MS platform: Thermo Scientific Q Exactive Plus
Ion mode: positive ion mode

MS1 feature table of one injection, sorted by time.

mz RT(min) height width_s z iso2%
99.531 0.63 4.7e6 3 - -
151.035 0.64 1.0e8 2 - -
91.542 0.64 3.4e7 2 1 -
86.097 0.64 3.3e7 3 1 -
82.537 0.65 1.8e8 3 1 -
84.960 0.65 3.0e7 2 1 -
92.541 0.65 8.4e6 3 - -
81.521 0.65 6.8e6 2 - -
110.009 0.67 3.2e8 3 1 10
151.035 0.67 2.6e8 3 1 14
128.019 0.67 2.4e8 4 1 14
82.014 0.67 1.9e8 3 1 17
94.045 0.67 1.2e8 6 1 -
241.999 0.67 1.0e8 3 1 27
91.542 0.67 7.7e7 3 1 -
100.024 0.67 6.6e7 4 1 16
90.526 0.67 6.2e7 3 - -
265.015 0.67 5.7e7 3 1 24
83.536 0.67 5.4e7 3 - -
123.040 0.67 5.2e7 4 1 14
223.989 0.67 5.0e7 3 1 25
111.009 0.67 3.9e7 3 1 3
83.038 0.67 3.0e7 4 - -
99.531 0.67 2.4e7 4 - -
169.046 0.67 2.4e7 4 1 13
103.123 0.67 2.0e7 3 1 -
146.030 0.67 2.0e7 4 1 15
95.044 0.67 1.8e7 4 - -
83.039 0.67 1.8e7 3 - -
239.966 0.67 1.8e7 3 - -
86.993 0.67 1.7e7 4 - -
218.984 0.67 1.6e7 3 1 28
94.545 0.67 1.6e7 3 - -
200.973 0.67 1.3e7 3 - -
89.107 0.67 1.1e7 3 1 -
257.977 0.67 1.1e7 3 1 13
94.547 0.67 9.2e6 3 - -
101.025 0.67 8.8e6 4 - -
198.940 0.67 8.7e6 3 1 12
92.043 0.67 8.4e6 4 - -
139.527 0.67 7.7e6 4 - -
103.050 0.67 7.7e6 4 - -
182.962 0.67 6.8e6 3 1 26
423.954 0.67 6.6e6 3 - -
124.041 0.67 5.6e6 4 1 -
105.003 0.67 5.4e6 4 - -
92.044 0.67 5.3e6 3 - -
141.051 0.67 4.8e6 4 1 17
118.035 0.67 4.4e6 4 1 31
84.038 0.67 4.3e6 3 - -
86.096 0.68 6.5e7 3 1 -
125.986 0.68 6.2e7 3 1 -
83.015 0.68 3.0e7 3 1 2
167.013 0.68 1.7e7 3 1 -
143.997 0.68 1.6e7 3 - -
216.951 0.68 1.2e7 3 1 13
145.170 0.68 6.4e6 3 - -
112.087 0.68 5.7e6 3 - -
91.027 0.68 4.7e6 3 - -
84.081 0.69 3.2e7 2 - -
146.165 0.69 4.9e6 4 - -
147.113 0.70 2.7e8 2 1 -
130.086 0.70 1.2e8 3 1 -
84.081 0.70 6.3e7 2 - -
188.176 0.70 5.5e7 4 1 -
309.165 0.70 4.2e7 3 1 -
133.097 0.70 3.1e7 3 1 -
116.071 0.70 2.2e7 3 1 -
146.081 0.70 1.1e7 3 - -
163.108 0.70 7.8e6 3 - -
129.102 0.70 5.4e6 3 - -
115.087 0.70 5.2e6 2 - -
156.077 0.71 3.4e7 3 1 -
175.119 0.71 2.8e7 6 1 -
110.071 0.71 6.8e6 3 - -
215.088 0.71 5.5e6 2 - -
189.160 0.73 2.6e7 3 1 -
223.025 0.73 7.4e6 2 - -
124.923 0.74 1.3e7 3 - -
265.112 0.74 6.5e6 2 - -
151.626 0.75 1.8e7 2 2 -
287.244 0.75 1.5e7 2 1 -
104.107 0.76 2.3e8 2 1 -
106.050 0.76 3.7e7 4 1 -
185.032 0.76 1.1e7 2 - -
201.934 0.76 8.7e6 3 - -
319.161 0.76 6.7e6 6 1 -
178.071 0.76 5.9e6 6 - -
88.039 0.76 5.7e6 3 - -
167.074 0.76 5.1e6 3 - -
133.061 0.76 4.5e6 4 - -
90.055 0.78 1.7e8 3 1 -
176.103 0.78 1.2e8 3 1 1
120.065 0.78 8.8e7 3 1 -
214.059 0.78 7.9e7 3 1 7
159.076 0.78 6.9e7 3 1 -
147.076 0.78 3.9e7 4 1 -
134.045 0.78 3.7e7 3 1 -
104.071 0.78 3.0e7 4 1 -
126.022 0.78 2.4e7 4 - -
132.113 0.78 1.9e7 3 - -
115.087 0.78 1.3e7 3 - -
163.978 0.78 1.3e7 3 - -
112.050 0.78 1.2e7 2 - -
203.150 0.78 1.0e7 3 - -
253.129 0.78 8.5e6 3 - -
224.113 0.78 7.8e6 4 - -
150.076 0.78 7.7e6 3 - -
225.123 0.78 6.8e6 3 - -
186.016 0.78 6.1e6 2 - -
113.071 0.78 5.7e6 3 - -
87.044 0.78 5.5e6 3 - -
198.085 0.78 5.5e6 3 - -
244.166 0.78 5.2e6 4 - -
86.060 0.78 5.1e6 3 - -
219.027 0.79 9.6e7 3 1 7
130.050 0.79 8.0e7 3 1 -
118.086 0.79 7.2e7 2 - -
162.112 0.79 7.1e7 3 1 -
114.066 0.79 4.0e7 3 - -
175.108 0.79 3.2e7 3 1 20
203.052 0.79 2.8e7 3 1 -
102.055 0.79 2.2e7 3 1 -
229.130 0.79 1.7e7 3 - -
149.064 0.79 1.6e7 3 1 -
247.140 0.79 1.2e7 3 - -
381.079 0.79 1.2e7 3 1 -
272.172 0.79 9.0e6 3 1 -
282.087 0.79 8.1e6 2 - -
166.053 0.79 8.0e6 3 - -
434.224 0.79 6.9e6 4 1 -
289.150 0.79 6.0e6 3 1 -
209.618 0.79 5.1e6 3 2 -
177.087 0.79 5.0e6 3 - -
144.102 0.79 4.3e6 2 - -
132.077 0.80 1.1e8 2 1 7
175.071 0.80 7.8e6 4 - -
422.105 0.80 7.3e6 3 - -
235.092 0.80 5.0e6 3 - -
249.037 0.80 4.8e6 3 - -
198.097 0.80 4.8e6 4 - -
148.133 0.81 4.3e7 3 - -
161.092 0.81 3.4e7 3 - -
147.121 0.81 2.8e7 3 - -
276.119 0.81 1.9e7 4 1 5
310.113 0.81 1.9e7 3 1 -
348.069 0.81 1.2e7 3 - -
205.082 0.81 8.2e6 4 - -
171.076 0.81 7.7e6 2 - -
249.108 0.81 4.6e6 4 - -
116.070 0.82 2.5e8 3 1 -
131.118 0.82 1.2e8 2 1 -
204.087 0.82 9.2e7 4 1 -
260.053 0.82 7.4e7 3 1 7
222.097 0.82 4.9e7 3 1 2
114.091 0.82 3.8e7 2 - -
189.123 0.82 3.3e7 3 - -
186.076 0.82 2.8e7 3 1 -
138.055 0.82 2.6e7 3 1 18
287.124 0.82 1.3e7 2 - -
369.150 0.82 1.2e7 3 - -
219.098 0.82 9.2e6 3 1 -
144.065 0.82 7.0e6 4 - -
190.107 0.82 6.8e6 3 - -
244.079 0.82 6.7e6 3 - -
190.144 0.82 5.6e6 2 - -
201.087 0.82 5.5e6 3 - -
255.145 0.82 5.5e6 2 - -
168.065 0.82 5.0e6 3 - -
384.150 0.82 4.7e6 3 - -
277.103 0.82 4.7e6 3 - -
101.060 0.83 7.8e7 3 1 -
100.076 0.83 4.7e7 3 1 -
246.108 0.83 1.2e7 3 - -
112.050 0.83 1.2e7 3 - -
176.092 0.83 9.9e6 3 - -
244.093 0.83 7.3e6 3 - -
152.056 0.83 6.5e6 2 - -
246.181 0.83 6.0e6 3 - -
229.155 0.84 6.2e8 2 1 1
118.086 0.84 5.7e8 3 1 -
145.134 0.84 2.0e8 2 1 -
160.133 0.84 2.0e8 2 - -
182.081 0.84 1.5e8 2 1 -
141.066 0.84 9.6e7 3 1 2
230.186 0.84 9.6e7 2 1 -
159.149 0.84 8.8e7 2 1 -
162.058 0.84 7.8e7 2 1 4
139.050 0.84 7.5e7 2 1 -
137.046 0.84 6.4e7 2 1 -
241.155 0.84 6.2e7 2 1 -
130.086 0.84 5.1e7 3 1 -
187.108 0.84 3.5e7 3 1 -
217.118 0.84 3.2e7 3 1 -
245.150 0.84 2.9e7 2 1 -
133.032 0.84 2.8e7 2 - -
136.076 0.84 2.6e7 2 - -
165.055 0.84 2.5e7 2 1 -
203.103 0.84 1.9e7 3 1 -
173.092 0.84 1.9e7 3 - -
186.087 0.84 1.8e7 4 1 20
128.107 0.84 1.7e7 2 1 -
230.114 0.84 1.7e7 3 1 7
153.041 0.84 1.7e7 2 - -
219.134 0.84 1.2e7 3 - -
231.098 0.84 1.2e7 3 - -
247.129 0.84 1.2e7 3 - -
203.139 0.84 1.2e7 2 - -
113.035 0.84 9.4e6 3 - -
245.113 0.84 9.3e6 4 - -
166.072 0.84 9.2e6 2 - -
180.102 0.84 8.6e6 2 - -
212.139 0.84 8.3e6 2 - -
123.044 0.84 7.9e6 2 - -
174.076 0.84 7.9e6 3 - -
227.103 0.84 7.8e6 2 - -
274.092 0.84 7.1e6 3 1 -
104.053 0.84 6.9e6 2 - -
155.082 0.84 6.9e6 3 - -
244.129 0.84 6.5e6 3 - -
168.113 0.84 6.2e6 2 - -
233.150 0.84 6.1e6 4 - -
151.062 0.84 5.9e6 2 - -
280.139 0.84 5.6e6 3 - -
95.060 0.84 5.4e6 3 - -
434.189 0.84 4.8e6 2 - -
136.062 0.84 4.7e6 2 - -
246.145 0.84 4.6e6 2 - -
216.098 0.84 4.4e6 3 - -
206.102 0.84 4.4e6 3 - -
226.155 0.84 4.4e6 2 - -
147.044 0.84 4.3e6 2 - -
86.097 0.85 2.2e7 2 - -
215.139 0.85 1.9e7 3 1 -
124.039 0.85 1.2e7 8 - -
233.113 0.85 5.8e6 3 - -
294.155 0.86 4.5e6 4 - -
132.102 0.90 4.0e8 4 1 -
86.097 0.90 1.2e8 4 1 -
166.086 1.03 7.6e6 9 1 -
150.058 1.27 1.7e8 2 1 4
162.058 1.27 1.4e8 3 1 4
229.155 1.27 1.1e8 4 1 1
118.086 1.27 1.1e8 3 1 -
124.039 1.27 1.0e8 3 1 -
137.046 1.27 9.1e7 3 1 24
145.134 1.27 6.1e7 3 1 -
153.041 1.27 5.5e7 3 1 -
133.032 1.27 4.7e7 3 - -
204.087 1.27 4.0e7 3 1 -
230.186 1.27 3.6e7 3 1 -
217.118 1.27 2.3e7 3 1 -
187.108 1.27 2.0e7 3 1 -
160.133 1.27 1.8e7 3 - -
113.035 1.27 1.7e7 3 - -
245.150 1.27 1.6e7 3 1 -
130.050 1.27 1.4e7 6 1 -
141.066 1.27 1.2e7 3 - -
166.072 1.27 1.2e7 2 1 -
116.071 1.27 1.1e7 3 1 -
130.086 1.27 1.1e7 3 1 -
104.053 1.27 9.6e6 3 - -
274.092 1.27 8.5e6 3 1 -
128.107 1.27 7.4e6 3 1 -
176.055 1.27 6.7e6 3 - -
231.098 1.27 6.3e6 3 - -
245.113 1.27 6.0e6 3 1 3
116.053 1.27 5.8e6 3 - -
227.103 1.27 5.7e6 5 1 -
212.139 1.27 5.5e6 2 - -
154.098 1.27 4.6e6 3 - -
230.114 1.27 4.6e6 3 - -
186.076 1.27 4.4e6 3 - -
270.118 1.27 4.4e6 3 - -
190.071 1.31 9.6e6 4 1 -
180.102 1.32 6.1e6 4 1 -
123.044 1.35 7.9e6 5 1 -
119.049 1.35 4.3e6 4 1 -
182.081 1.36 1.4e8 5 1 -
165.055 1.36 2.4e7 5 1 -
136.076 1.36 2.2e7 5 1 -
264.090 1.38 5.4e6 5 1 5
166.086 1.39 1.1e7 19 1 -
241.155 1.39 6.2e6 22 1 -
159.149 1.40 5.1e7 5 1 -
120.081 1.43 5.5e6 19 - -
86.097 1.44 7.8e7 3 - -
189.123 1.45 4.7e6 5 1 -
294.118 1.47 6.0e6 5 1 2
86.097 1.48 1.1e8 3 1 -
101.023 1.48 6.5e6 4 1 -
87.100 1.48 6.0e6 5 1 -
86.097 1.51 1.0e8 5 1 -
175.108 1.51 7.4e6 5 1 -
86.060 1.56 4.7e6 5 1 -
247.129 1.57 4.5e6 6 1 -
132.102 1.61 3.4e8 7 1 -
133.105 1.61 2.2e7 7 1 1
294.155 1.62 4.4e6 13 1 2
86.097 1.64 7.7e7 5 1 -
127.050 1.66 4.6e6 8 1 -
159.149 1.69 5.2e6 9 1 -
137.046 1.73 7.9e6 8 1 -
88.076 1.80 6.2e6 3 - -
88.076 1.86 1.7e7 3 - -
88.076 1.92 3.2e7 4 - -
88.076 2.00 4.2e7 5 1 -
88.076 2.06 6.0e7 8 1 -
88.076 2.15 2.0e7 3 - -
114.091 2.15 4.6e6 14 - -
114.091 2.25 5.0e6 6 - -
100.076 2.28 1.1e7 3 - -
100.076 2.30 2.6e7 2 - -
114.091 2.30 5.1e6 2 - -
173.129 2.32 4.5e6 10 1 -
114.091 2.38 5.2e6 9 - -
100.076 2.40 8.5e7 6 - -
166.086 2.40 2.2e7 4 - -
120.081 2.40 1.1e7 4 - -
215.139 2.44 4.2e6 34 - -
100.076 2.46 9.5e7 2 - -
166.086 2.46 4.2e7 4 - -
120.081 2.46 2.2e7 4 1 -
100.076 2.59 1.7e8 6 1 -
101.079 2.60 9.9e6 8 1 -
166.086 2.70 1.7e8 10 1 -
120.081 2.70 8.7e7 10 1 -
103.054 2.70 5.9e6 7 1 -
114.091 2.88 6.7e6 25 - -
100.076 2.98 6.2e6 4 - -
114.091 3.00 7.2e6 7 - -
114.091 3.13 7.9e6 8 - -
114.091 3.19 8.1e6 3 - -
227.103 3.20 4.8e6 10 1 1
189.123 3.22 5.2e6 8 1 1
114.091 3.23 8.4e6 3 - -
114.091 3.32 8.7e6 5 - -
240.181 3.35 9.2e6 11 1 -
195.123 3.39 1.2e7 12 1 1
114.091 3.39 9.0e6 4 - -
220.118 3.41 6.6e6 10 1 1
114.091 3.45 9.5e6 4 - -
206.139 3.46 1.7e7 12 1 1
114.091 3.50 1.0e7 3 - -
114.091 3.60 1.1e7 6 - -
114.091 3.68 1.3e7 5 - -
114.091 3.82 1.5e7 5 - -
279.134 3.94 4.5e6 7 1 1
114.091 4.02 2.0e7 14 - -
187.144 4.07 1.1e7 6 1 -
114.091 4.22 2.3e7 11 1 -
114.091 4.30 2.4e7 13 - -
239.149 4.48 4.7e7 4 1 1
284.207 4.48 2.5e7 4 1 2
256.175 4.48 1.6e7 4 1 1
188.071 4.52 5.0e7 5 1 -
205.097 4.54 7.8e7 4 1 -
298.186 4.55 6.5e6 4 1 2
253.128 4.55 5.5e6 4 1 -
270.155 4.55 4.7e6 4 1 1
114.091 4.56 3.0e7 12 1 -
229.155 4.56 2.5e7 11 1 1
207.149 4.82 1.3e7 5 1 -
211.108 4.91 8.0e6 4 1 1
342.212 4.95 4.5e6 4 1 -
300.202 5.04 4.7e7 4 1 2
283.175 5.04 2.6e7 4 1 2
328.233 5.04 1.7e7 4 1 2
114.091 5.10 4.6e7 24 1 -
314.181 5.13 8.2e6 4 1 2
114.091 5.26 5.0e7 14 1 -
130.159 5.37 1.0e7 5 1 -
221.165 5.41 5.2e6 4 1 -
344.228 5.48 5.9e7 4 1 2
327.201 5.48 1.5e7 4 1 2
372.259 5.48 9.7e6 4 1 3
407.239 5.49 1.0e7 10 1 3
263.139 5.49 5.0e6 32 1 -
284.171 5.56 6.3e6 4 1 -
358.207 5.60 9.7e6 3 1 -
270.150 5.60 6.2e6 4 1 1
114.091 5.66 2.4e7 6 - -
231.113 5.71 1.6e7 4 1 1
114.091 5.77 2.2e7 10 - -
416.285 5.85 7.0e6 4 1 3
388.254 5.87 5.5e7 4 1 3
371.228 5.87 1.1e7 4 1 2
402.233 5.98 9.7e6 3 1 3
231.113 6.00 5.1e6 4 1 -
328.197 6.08 1.1e7 4 1 2
162.055 6.17 4.9e6 4 1 -
415.254 6.19 8.6e6 3 1 4
432.280 6.21 4.5e7 3 1 4
460.312 6.21 5.5e6 3 1 4
114.091 6.23 1.7e7 11 - -
446.260 6.32 7.4e6 4 1 4
476.306 6.49 4.1e7 3 1 4
459.280 6.49 8.1e6 3 1 4
372.223 6.50 1.3e7 4 1 3
490.285 6.62 6.9e6 4 - -
